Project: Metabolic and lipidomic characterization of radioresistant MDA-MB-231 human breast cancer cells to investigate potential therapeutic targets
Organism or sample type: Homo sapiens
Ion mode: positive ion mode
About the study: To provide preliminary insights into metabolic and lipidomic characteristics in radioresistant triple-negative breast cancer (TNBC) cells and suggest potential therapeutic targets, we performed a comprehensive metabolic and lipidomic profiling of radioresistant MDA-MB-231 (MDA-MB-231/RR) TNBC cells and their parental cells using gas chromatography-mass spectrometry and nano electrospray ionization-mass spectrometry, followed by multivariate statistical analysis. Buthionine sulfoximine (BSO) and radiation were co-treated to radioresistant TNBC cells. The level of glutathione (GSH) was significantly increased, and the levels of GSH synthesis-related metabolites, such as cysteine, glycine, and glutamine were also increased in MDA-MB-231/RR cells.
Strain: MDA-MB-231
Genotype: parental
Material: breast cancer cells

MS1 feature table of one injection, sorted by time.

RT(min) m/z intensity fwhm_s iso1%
0.82 616.2 1.8e4 6 -
0.82 657.2 1.7e4 1 -
0.82 1086.3 1.5e4 6 -
0.82 583.0 1.5e4 3 -
0.82 718.4 2.5e4 4 -
0.82 759.8 2.5e4 4 -
0.82 762.5 2.4e4 4 -
0.82 895.8 2.2e4 5 -
0.82 1041.3 2.1e4 3 -
0.82 896.3 2.0e4 16 -
0.82 703.4 1.9e4 6 -
0.82 832.5 1.9e4 7 -
0.82 688.5 1.5e4 1 -
0.82 844.3 1.5e4 3 -
0.82 769.5 1.5e4 10 -
0.82 706.5 2.3e4 6 -
0.82 823.2 2.2e4 4 -
0.82 792.5 2.1e4 7 81
0.82 833.7 2.1e4 14 -
0.82 668.0 1.7e4 1 -
0.82 730.4 1.6e4 10 -
0.82 521.8 1.6e4 1 -
0.82 679.6 1.5e4 4 -
0.82 1094.9 1.5e4 2 -
0.83 1032.8 2.4e4 1 -
0.83 806.6 1.7e4 5 -
0.83 840.9 1.6e4 1 -
0.83 772.5 1.6e4 5 -
0.83 821.3 1.6e4 2 -
0.83 1092.0 1.6e4 1 -
0.83 480.7 1.6e4 5 -
0.83 1072.4 1.5e4 1 -
0.83 720.8 2.2e4 3 -
0.83 642.9 1.8e4 7 61
0.83 776.5 1.7e4 7 -
0.83 614.9 1.6e4 5 -
0.83 782.6 2.9e4 4 -
0.83 641.0 2.3e4 3 -
0.83 835.0 2.1e4 9 -
0.83 985.4 1.9e4 10 -
